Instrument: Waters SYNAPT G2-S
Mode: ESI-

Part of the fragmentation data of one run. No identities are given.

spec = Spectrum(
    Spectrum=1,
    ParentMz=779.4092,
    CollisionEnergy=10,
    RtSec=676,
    peak_mz=[187.8875, 206.8754, 360.9328, 425.1747, 573.3876, 602.9301, 607.3559, 645.1371, 649.3355, 651.3506, 691.4245, 737.3194, 758.0184, 779.4171],
    abundance=[5.31, 7.67, 4.71, 9.43, 6.19, 5.90, 6.49, 7.07, 5.60, 7.67, 15.92, 20.04, 9.43, 100.00]
)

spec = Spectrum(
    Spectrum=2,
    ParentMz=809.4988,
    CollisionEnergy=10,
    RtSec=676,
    peak_mz=[286.1481, 483.9243, 606.5514, 629.5204, 633.2665, 694.6215, 795.2016, 809.4987],
    abundance=[10.41, 12.49, 37.45, 22.20, 13.88, 13.88, 13.88, 100.00]
)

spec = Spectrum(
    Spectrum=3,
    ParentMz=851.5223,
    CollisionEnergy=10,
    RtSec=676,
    peak_mz=[207.9317, 304.8202, 569.6083, 571.8048, 630.1590, 719.3725, 806.1089, 833.5007, 833.5369, 835.4907, 846.2838, 851.5223],
    abundance=[15.65, 27.22, 16.32, 25.17, 14.28, 18.37, 10.21, 70.75, 10.88, 16.32, 24.49, 100.00]
)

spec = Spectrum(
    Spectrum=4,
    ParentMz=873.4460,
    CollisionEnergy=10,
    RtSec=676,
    peak_mz=[387.4429, 409.1912, 421.1449, 486.1631, 501.2007, 530.7356, 545.7491, 788.4596, 807.2927, 830.4796, 855.4403, 857.4371, 873.4349, 873.4552],
    abundance=[13.85, 18.01, 11.08, 31.18, 15.93, 20.08, 54.00, 28.39, 51.27, 27.00, 9.70, 13.16, 100.00, 57.23]
)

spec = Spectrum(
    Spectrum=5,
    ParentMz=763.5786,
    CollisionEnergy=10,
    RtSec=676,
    peak_mz=[277.2205, 278.2186, 627.5256, 673.5208, 698.3044, 705.7484, 717.5613, 717.5781, 718.5697, 718.5986, 719.0680, 719.5756, 719.5866, 763.5797],
    abundance=[15.11, 10.46, 44.75, 11.63, 14.53, 11.63, 84.86, 19.74, 85.21, 15.80, 13.37, 29.13, 37.43, 100.00]
)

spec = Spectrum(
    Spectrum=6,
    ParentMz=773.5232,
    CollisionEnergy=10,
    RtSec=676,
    peak_mz=[199.2120, 242.9375, 277.2144, 277.2199, 277.2311, 278.2238, 279.2224, 293.2077, 352.9632, 491.3673, 686.6096, 729.4759, 753.6859, 773.5241],
    abundance=[11.00, 22.96, 56.59, 33.86, 24.50, 36.35, 17.70, 15.31, 10.05, 9.57, 12.92, 21.53, 11.48, 100.00]
)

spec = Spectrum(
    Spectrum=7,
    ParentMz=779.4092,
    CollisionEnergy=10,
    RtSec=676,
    peak_mz=[221.0182, 323.0974, 399.2501, 505.2653, 544.9503, 586.0238, 607.3288, 694.6928, 697.8707, 735.7113, 747.4935, 779.4091],
    abundance=[13.85, 19.46, 15.83, 9.23, 5.28, 4.95, 6.93, 21.12, 7.92, 6.27, 4.95, 100.00]
)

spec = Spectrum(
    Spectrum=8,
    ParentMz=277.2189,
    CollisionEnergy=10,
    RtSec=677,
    peak_mz=[134.0693, 277.2202],
    abundance=[16.43, 100.00]
)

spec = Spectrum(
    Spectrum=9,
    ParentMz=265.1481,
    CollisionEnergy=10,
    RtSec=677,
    peak_mz=[96.9607, 114.0203, 215.0607, 265.1504],
    abundance=[4.33, 9.17, 15.37, 100.00]
)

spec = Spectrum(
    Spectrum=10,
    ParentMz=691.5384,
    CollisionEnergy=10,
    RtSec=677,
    peak_mz=[358.0032, 473.3933, 554.8210, 619.2575, 629.5318, 645.5267, 645.5421, 645.5753, 646.5337, 664.1538, 687.4300, 691.5378],
    abundance=[6.70, 27.47, 13.73, 8.94, 23.94, 56.98, 100.00, 8.94, 61.67, 4.79, 4.79, 44.70]
)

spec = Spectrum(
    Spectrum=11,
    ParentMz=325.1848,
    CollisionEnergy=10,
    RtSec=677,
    peak_mz=[183.0113, 210.0174, 211.0445, 229.1813, 278.2242, 325.1829],
    abundance=[7.49, 12.70, 12.70, 20.84, 15.95, 100.00]
)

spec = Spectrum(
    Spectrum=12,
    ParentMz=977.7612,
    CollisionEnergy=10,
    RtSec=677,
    peak_mz=[257.0620, 489.3631, 704.6121, 826.6495, 908.1189, 930.7412, 977.7466, 977.7745],
    abundance=[9.23, 24.07, 5.62, 10.43, 5.62, 14.84, 30.62, 100.00]
)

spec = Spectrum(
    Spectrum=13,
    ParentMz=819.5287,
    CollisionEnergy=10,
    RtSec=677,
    peak_mz=[235.0851, 277.2173, 277.2293, 277.2400, 278.2202, 278.2289, 513.3203, 513.3512, 630.8706, 742.6942, 773.5378, 774.5463, 775.5325, 819.5269],
    abundance=[6.56, 65.67, 19.62, 6.97, 10.44, 3.59, 3.94, 5.65, 3.33, 9.69, 18.75, 6.56, 4.24, 100.00]
)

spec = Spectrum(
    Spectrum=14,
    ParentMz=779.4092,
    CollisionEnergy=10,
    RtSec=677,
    peak_mz=[174.8707, 199.1704, 227.2023, 323.0970, 408.1089, 458.2031, 478.8550, 635.7551, 689.6747, 691.4067, 733.7117, 734.6972, 741.0462, 779.4110],
    abundance=[2.85, 8.72, 17.80, 8.18, 8.36, 3.38, 4.45, 5.69, 3.20, 4.98, 4.09, 3.38, 4.09, 100.00]
)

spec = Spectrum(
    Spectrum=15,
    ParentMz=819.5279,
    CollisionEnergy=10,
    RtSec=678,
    peak_mz=[261.7059, 266.9980, 277.2192, 277.2266, 278.2198, 278.2299, 306.8770, 328.2294, 513.3032, 643.5858, 764.5773, 773.5216, 774.5331, 819.5289],
    abundance=[4.56, 4.14, 72.51, 18.47, 9.41, 16.00, 6.22, 4.64, 4.23, 4.47, 4.39, 10.08, 8.87, 100.00]
)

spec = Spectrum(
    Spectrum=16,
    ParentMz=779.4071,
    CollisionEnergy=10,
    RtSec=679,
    peak_mz=[247.7301, 274.8862, 341.1093, 357.1226, 439.7045, 594.1533, 631.5110, 779.4011],
    abundance=[100.00, 4.67, 4.98, 6.54, 8.72, 8.10, 7.48, 28.03]
)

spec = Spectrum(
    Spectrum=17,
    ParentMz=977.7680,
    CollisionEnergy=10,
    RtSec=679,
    peak_mz=[272.1370, 281.2495, 292.2215, 448.7285, 484.1417, 861.7269, 884.0058, 915.6874, 975.6642, 977.7695],
    abundance=[20.21, 26.60, 42.55, 14.90, 21.27, 17.02, 32.98, 25.53, 17.02, 100.00]
)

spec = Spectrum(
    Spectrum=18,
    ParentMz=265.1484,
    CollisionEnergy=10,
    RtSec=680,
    peak_mz=[151.0760, 169.0515, 201.0332, 227.0561, 265.1444, 265.1510],
    abundance=[23.28, 17.21, 15.19, 13.16, 100.00, 50.00]
)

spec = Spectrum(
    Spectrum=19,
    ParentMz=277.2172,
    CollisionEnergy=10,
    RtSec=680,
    peak_mz=[147.0565, 158.0460, 234.0877, 277.2133, 277.2202],
    abundance=[31.64, 45.19, 49.73, 87.21, 100.00]
)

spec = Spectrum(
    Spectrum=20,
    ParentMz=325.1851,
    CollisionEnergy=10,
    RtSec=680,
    peak_mz=[148.9394, 172.9951, 183.0081, 183.0149, 184.0204, 185.0113, 245.0834, 273.2917, 285.0641, 298.9723, 325.1853],
    abundance=[29.86, 54.54, 27.27, 79.20, 37.67, 23.38, 61.04, 25.98, 51.95, 97.41, 100.00]
)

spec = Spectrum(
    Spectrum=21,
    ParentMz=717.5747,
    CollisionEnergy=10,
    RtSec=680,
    peak_mz=[240.8412, 354.0528, 370.6720, 434.1999, 582.2590, 589.2327, 599.8469, 627.5209, 628.5257, 628.5361, 660.4226, 675.6953, 717.5734],
    abundance=[10.65, 12.78, 13.49, 37.62, 9.94, 29.10, 23.43, 100.00, 29.32, 9.33, 19.87, 17.75, 79.49]
)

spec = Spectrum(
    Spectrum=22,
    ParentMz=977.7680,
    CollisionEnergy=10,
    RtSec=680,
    peak_mz=[205.1626, 291.2051, 865.4024, 934.4272, 977.7621],
    abundance=[20.85, 23.69, 38.84, 16.11, 100.00]
)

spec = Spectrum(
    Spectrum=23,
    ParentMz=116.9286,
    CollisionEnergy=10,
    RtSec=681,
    peak_mz=[73.8782, 76.9694, 99.9258, 99.9300, 100.9250, 116.9296],
    abundance=[4.76, 23.50, 25.98, 8.75, 21.70, 100.00]
)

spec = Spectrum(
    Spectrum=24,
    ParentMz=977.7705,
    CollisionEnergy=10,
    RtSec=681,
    peak_mz=[549.2016, 651.2593, 977.7634],
    abundance=[9.34, 6.79, 100.00]
)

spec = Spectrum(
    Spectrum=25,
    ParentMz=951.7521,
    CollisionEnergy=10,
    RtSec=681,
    peak_mz=[140.9694, 193.1252, 281.2531, 311.2233, 316.1729, 350.8562, 666.8582, 868.7293, 920.3828, 951.7435],
    abundance=[13.21, 26.42, 39.62, 20.76, 50.98, 37.74, 25.49, 41.53, 39.62, 100.00]
)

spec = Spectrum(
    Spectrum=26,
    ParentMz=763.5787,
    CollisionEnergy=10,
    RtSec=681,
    peak_mz=[277.2176, 336.3420, 463.4104, 552.2741, 628.5237, 629.5181, 646.5449, 717.5717, 717.5964, 718.5649, 718.5803, 719.5696, 721.7045, 763.5750],
    abundance=[23.46, 9.28, 9.80, 13.93, 34.55, 11.86, 8.25, 100.00, 12.17, 17.61, 53.12, 18.05, 11.86, 72.71]
)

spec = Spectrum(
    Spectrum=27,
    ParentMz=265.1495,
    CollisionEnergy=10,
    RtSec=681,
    peak_mz=[112.9855, 156.0482, 244.8993, 265.1462],
    abundance=[21.58, 23.16, 10.00, 100.00]
)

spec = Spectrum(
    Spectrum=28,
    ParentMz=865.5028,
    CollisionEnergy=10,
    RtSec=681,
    peak_mz=[494.9651, 681.1097, 704.0858, 755.8712, 782.7413, 798.6320, 822.6501, 865.5074],
    abundance=[11.44, 9.61, 7.55, 6.18, 4.35, 4.12, 10.30, 100.00]
)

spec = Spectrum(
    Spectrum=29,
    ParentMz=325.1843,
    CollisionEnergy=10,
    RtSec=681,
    peak_mz=[183.0120, 197.0320, 220.9912, 229.9072, 286.0762, 287.0890, 298.2455, 325.1817],
    abundance=[100.00, 32.05, 21.88, 14.85, 17.19, 20.32, 25.79, 98.76]
)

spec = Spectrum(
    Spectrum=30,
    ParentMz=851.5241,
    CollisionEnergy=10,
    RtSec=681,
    peak_mz=[227.1658, 277.2166, 400.2810, 470.9811, 673.6670, 673.7017, 698.9409, 722.9327, 745.9543, 833.5115, 834.6187, 836.5208, 846.7781, 851.5269],
    abundance=[37.45, 14.16, 9.59, 20.54, 42.02, 10.05, 28.76, 9.13, 15.53, 100.00, 8.22, 15.98, 8.22, 39.72]
)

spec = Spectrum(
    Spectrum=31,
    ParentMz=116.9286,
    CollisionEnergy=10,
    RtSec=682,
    peak_mz=[99.9241, 99.9271, 116.9275],
    abundance=[92.29, 100.00, 55.18]
)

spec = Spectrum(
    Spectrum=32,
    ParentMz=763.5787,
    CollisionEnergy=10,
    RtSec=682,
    peak_mz=[279.2331, 411.3988, 448.2731, 530.3865, 563.0739, 568.6163, 627.5302, 666.2555, 717.5809, 718.5692, 719.5798, 720.5982, 720.7510, 763.5806],
    abundance=[7.48, 8.36, 13.65, 18.48, 10.57, 18.92, 69.63, 15.41, 100.00, 32.57, 51.51, 12.77, 8.80, 45.61]
)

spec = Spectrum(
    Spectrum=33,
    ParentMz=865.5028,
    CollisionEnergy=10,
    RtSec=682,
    peak_mz=[283.2420, 328.2382, 592.3502, 636.8292, 751.0882, 822.6863, 862.2657, 865.5118],
    abundance=[58.50, 30.54, 18.32, 19.20, 36.65, 17.46, 22.69, 100.00]
)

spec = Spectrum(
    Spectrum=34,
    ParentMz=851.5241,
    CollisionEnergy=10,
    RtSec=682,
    peak_mz=[652.9896, 720.6567, 765.6869, 806.6666, 808.6688, 833.5158, 833.5426, 834.5062, 835.4808, 835.5223, 851.5237],
    abundance=[13.07, 14.65, 8.37, 12.55, 19.87, 100.00, 29.81, 14.12, 13.60, 46.56, 38.43]
)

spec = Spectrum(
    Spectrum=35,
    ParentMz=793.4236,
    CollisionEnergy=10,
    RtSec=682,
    peak_mz=[54.0452, 125.8696, 206.0339, 231.0547, 235.2639, 242.1652, 258.0318, 468.1800, 625.6619, 705.5490, 706.4088, 726.4697, 773.7076, 793.4207],
    abundance=[20.96, 29.81, 18.93, 18.93, 30.22, 19.75, 25.39, 28.20, 18.93, 94.29, 40.31, 28.20, 28.20, 100.00]
)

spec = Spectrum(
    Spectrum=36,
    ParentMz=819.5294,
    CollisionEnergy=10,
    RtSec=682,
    peak_mz=[184.9415, 277.2181, 278.2294, 338.9442, 593.2070, 619.3796, 626.2974, 711.2062, 741.4454, 774.5278, 774.9548, 776.8051, 813.6784, 819.5224],
    abundance=[12.31, 89.75, 15.80, 13.87, 18.12, 6.55, 8.48, 20.03, 16.56, 13.49, 14.64, 26.98, 12.72, 100.00]
)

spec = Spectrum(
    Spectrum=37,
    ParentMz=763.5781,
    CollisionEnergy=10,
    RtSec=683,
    peak_mz=[166.0690, 255.2390, 277.0551, 279.2273, 303.2378, 504.5130, 597.6754, 628.5425, 709.1714, 717.5848, 718.5725, 719.5769, 749.5613, 763.5815],
    abundance=[40.65, 97.07, 66.60, 62.11, 32.74, 38.38, 37.26, 55.32, 32.74, 70.80, 86.91, 37.26, 44.02, 100.00]
)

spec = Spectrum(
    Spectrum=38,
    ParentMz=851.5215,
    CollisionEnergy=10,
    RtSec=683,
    peak_mz=[206.0838, 227.2044, 500.5483, 632.7281, 634.8220, 686.4122, 833.5091, 833.5400, 834.5008, 834.5176, 834.5431, 835.4948, 835.5371, 851.5292],
    abundance=[24.04, 18.85, 12.99, 9.09, 10.39, 24.69, 100.00, 32.64, 27.78, 9.44, 9.75, 40.94, 22.74, 55.22]
)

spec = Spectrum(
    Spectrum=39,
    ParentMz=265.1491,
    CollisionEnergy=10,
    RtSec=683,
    peak_mz=[55.0222, 226.9362, 265.1499],
    abundance=[4.63, 4.63, 100.00]
)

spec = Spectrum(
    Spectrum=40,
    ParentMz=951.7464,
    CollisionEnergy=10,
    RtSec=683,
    peak_mz=[151.1109, 222.1261, 256.2406, 282.2520, 623.6687, 698.8157, 769.4547, 787.6949, 829.1208, 869.2623, 906.5583, 932.7012, 951.7458],
    abundance=[32.39, 13.34, 27.62, 50.50, 26.69, 25.72, 18.11, 13.34, 50.50, 38.11, 50.50, 22.87, 100.00]
)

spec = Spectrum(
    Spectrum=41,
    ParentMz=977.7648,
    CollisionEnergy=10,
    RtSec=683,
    peak_mz=[133.0672, 265.1096, 291.1978, 541.1808, 575.4610, 767.7390, 807.0266, 882.5200, 883.7353, 893.7268, 926.6564, 977.7646],
    abundance=[11.63, 9.19, 16.41, 17.07, 16.41, 15.76, 21.67, 13.78, 34.13, 12.48, 9.84, 100.00]
)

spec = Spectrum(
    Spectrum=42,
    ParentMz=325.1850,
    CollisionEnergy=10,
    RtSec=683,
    peak_mz=[151.1256, 173.7918, 174.9515, 183.0122, 183.0230, 189.0738, 201.2163, 254.0703, 262.9611, 282.1154, 299.2618, 310.2072, 325.1815, 325.1895],
    abundance=[7.98, 6.14, 10.44, 49.00, 26.71, 4.60, 10.13, 7.98, 8.90, 16.58, 5.52, 4.60, 100.00, 75.29]
)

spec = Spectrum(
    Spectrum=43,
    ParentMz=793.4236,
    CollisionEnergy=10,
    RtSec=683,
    peak_mz=[251.2072, 323.0929, 425.1632, 439.1829, 505.2655, 523.2425, 567.3043, 629.9238, 646.8367, 747.4178, 748.4127, 771.4620, 791.5224, 793.4214],
    abundance=[9.53, 7.79, 7.51, 17.32, 7.79, 13.28, 18.76, 10.39, 8.95, 11.83, 8.66, 13.57, 9.53, 100.00]
)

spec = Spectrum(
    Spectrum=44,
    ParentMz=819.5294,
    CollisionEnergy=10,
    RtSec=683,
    peak_mz=[98.9054, 277.2213, 278.2167, 514.3101, 607.5923, 628.2109, 682.6561, 765.1360, 773.5042, 773.5221, 775.5115, 817.0981, 819.5197, 819.5355],
    abundance=[9.81, 48.83, 11.11, 12.43, 5.89, 5.89, 10.79, 9.16, 10.63, 11.43, 30.08, 4.90, 33.28, 100.00]
)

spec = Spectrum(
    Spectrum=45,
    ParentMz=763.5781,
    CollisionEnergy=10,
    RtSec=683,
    peak_mz=[278.2354, 321.0369, 453.1806, 627.5449, 678.4620, 717.5499, 717.5723, 717.5939, 717.6142, 718.5674, 718.5814, 719.5696, 721.3886, 763.5734],
    abundance=[14.33, 20.14, 15.49, 40.28, 11.62, 41.87, 100.00, 37.67, 12.52, 49.61, 32.52, 42.60, 13.94, 87.70]
)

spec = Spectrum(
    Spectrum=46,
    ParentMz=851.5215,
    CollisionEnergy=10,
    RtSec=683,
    peak_mz=[126.0988, 183.0635, 287.1436, 615.0027, 734.1938, 767.7768, 805.6168, 828.2620, 833.5096, 833.5580, 834.5009, 834.5172, 835.4969, 851.5156],
    abundance=[13.56, 12.79, 8.53, 9.30, 7.75, 7.37, 15.11, 16.28, 15.50, 7.37, 11.33, 39.75, 22.84, 100.00]
)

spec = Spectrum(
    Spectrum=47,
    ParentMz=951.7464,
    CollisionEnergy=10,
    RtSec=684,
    peak_mz=[174.8652, 221.0433, 221.1151, 281.2460, 315.2158, 543.8456, 566.2973, 732.4517, 818.6171, 905.7294, 935.7545, 940.8792, 951.7439],
    abundance=[20.72, 8.22, 6.79, 27.15, 10.00, 5.00, 5.00, 30.00, 11.43, 10.00, 7.50, 5.00, 100.00]
)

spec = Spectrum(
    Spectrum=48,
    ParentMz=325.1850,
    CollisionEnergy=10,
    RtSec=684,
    peak_mz=[102.9302, 160.0491, 183.0108, 190.9357, 257.0443],
    abundance=[40.46, 44.03, 100.00, 57.14, 38.09]
)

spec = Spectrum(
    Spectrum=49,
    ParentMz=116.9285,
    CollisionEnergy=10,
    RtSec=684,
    peak_mz=[58.0644, 65.8952, 66.0749, 66.9505, 68.1022, 71.9822, 84.8730, 92.0656, 92.9107, 99.9240, 103.0482, 103.0770, 106.1164, 116.9292],
    abundance=[2.47, 7.24, 8.30, 6.54, 2.65, 4.42, 5.30, 2.47, 10.07, 12.37, 12.72, 3.36, 3.18, 100.00]
)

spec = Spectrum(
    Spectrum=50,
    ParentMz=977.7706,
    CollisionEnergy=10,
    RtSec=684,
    peak_mz=[275.0771, 582.3817, 733.1397, 737.9562, 738.4125, 756.7366, 806.1857, 893.5983, 932.7509, 933.4900, 934.6725, 977.7599],
    abundance=[20.94, 14.54, 14.54, 11.05, 12.21, 28.49, 8.72, 10.47, 15.70, 17.44, 19.19, 100.00]
)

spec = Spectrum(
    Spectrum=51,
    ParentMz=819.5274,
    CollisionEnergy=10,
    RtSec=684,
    peak_mz=[151.0363, 277.2202, 278.2262, 281.2532, 468.7538, 549.3550, 773.5416, 774.5253, 775.4933, 803.7308, 819.5259],
    abundance=[10.06, 100.00, 8.48, 6.36, 10.06, 7.95, 5.56, 21.73, 13.78, 6.09, 45.21]
)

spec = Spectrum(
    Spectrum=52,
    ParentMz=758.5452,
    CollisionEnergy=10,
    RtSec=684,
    peak_mz=[277.2166, 326.1743, 532.4963, 534.1644, 627.5219, 647.7372, 712.5284, 712.5389, 713.0770, 713.5234, 714.5786, 716.0876, 731.5778, 758.5417],
    abundance=[21.74, 10.10, 11.65, 11.90, 21.22, 7.76, 52.10, 100.00, 7.24, 13.45, 11.13, 11.13, 7.51, 42.19]
)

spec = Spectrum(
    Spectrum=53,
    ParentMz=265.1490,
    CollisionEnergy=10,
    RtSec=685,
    peak_mz=[106.9268, 116.9320, 123.1157, 221.1662, 223.1127, 265.1456],
    abundance=[13.02, 24.43, 21.72, 10.31, 13.57, 100.00]
)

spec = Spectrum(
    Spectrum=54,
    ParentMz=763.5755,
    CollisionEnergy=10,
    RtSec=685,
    peak_mz=[272.8935, 311.3082, 544.8409, 627.5128, 627.5344, 661.1375, 717.5712, 718.5719, 718.5894, 719.5734, 734.1110, 744.3207, 757.7192, 763.5771],
    abundance=[26.00, 26.56, 22.05, 63.87, 49.93, 17.52, 59.91, 38.48, 100.00, 33.35, 33.35, 29.39, 23.17, 67.82]
)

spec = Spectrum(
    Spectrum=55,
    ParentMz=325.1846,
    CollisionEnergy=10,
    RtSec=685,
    peak_mz=[121.0554, 146.9426, 183.0132, 183.0198, 267.1100, 325.1858],
    abundance=[14.28, 22.58, 90.09, 19.32, 29.96, 100.00]
)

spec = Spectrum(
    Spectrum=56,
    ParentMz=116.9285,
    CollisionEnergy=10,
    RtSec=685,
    peak_mz=[116.9282, 116.9390],
    abundance=[100.00, 46.09]
)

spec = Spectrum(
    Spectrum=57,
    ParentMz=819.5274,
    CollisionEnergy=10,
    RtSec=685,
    peak_mz=[191.9549, 277.2132, 277.2250, 278.2158, 278.2223, 446.5178, 492.7178, 538.1246, 610.8190, 740.7654, 774.5636, 777.1705, 817.8292, 819.5380],
    abundance=[17.55, 9.92, 76.27, 29.47, 30.05, 14.50, 12.98, 22.90, 14.50, 16.03, 34.35, 16.03, 12.21, 100.00]
)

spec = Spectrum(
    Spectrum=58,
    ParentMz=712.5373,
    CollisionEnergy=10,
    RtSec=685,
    peak_mz=[283.2585, 430.3027, 476.2074, 511.3917, 515.0533, 532.4755, 533.4915, 534.4653, 546.0614, 551.7968, 573.4662, 712.5340],
    abundance=[3.90, 5.61, 6.59, 10.49, 5.36, 19.75, 7.32, 17.32, 3.66, 7.56, 5.61, 100.00]
)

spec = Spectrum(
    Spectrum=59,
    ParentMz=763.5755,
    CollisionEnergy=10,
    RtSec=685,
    peak_mz=[273.1695, 421.3341, 627.0536, 627.5347, 629.5131, 630.5406, 635.1937, 681.0526, 716.9708, 717.5767, 718.5703, 719.5680, 719.5817, 763.5773],
    abundance=[22.92, 12.50, 18.75, 26.56, 11.46, 23.96, 34.91, 14.59, 11.98, 100.00, 38.55, 23.25, 34.33, 64.60]
)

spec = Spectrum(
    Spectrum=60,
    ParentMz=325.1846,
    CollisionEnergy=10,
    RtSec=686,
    peak_mz=[135.9166, 172.0006, 183.0125, 197.0261, 212.0438, 233.0078, 267.0536, 280.2379, 325.1894],
    abundance=[35.99, 27.00, 54.00, 16.87, 28.12, 46.12, 47.24, 37.11, 100.00]
)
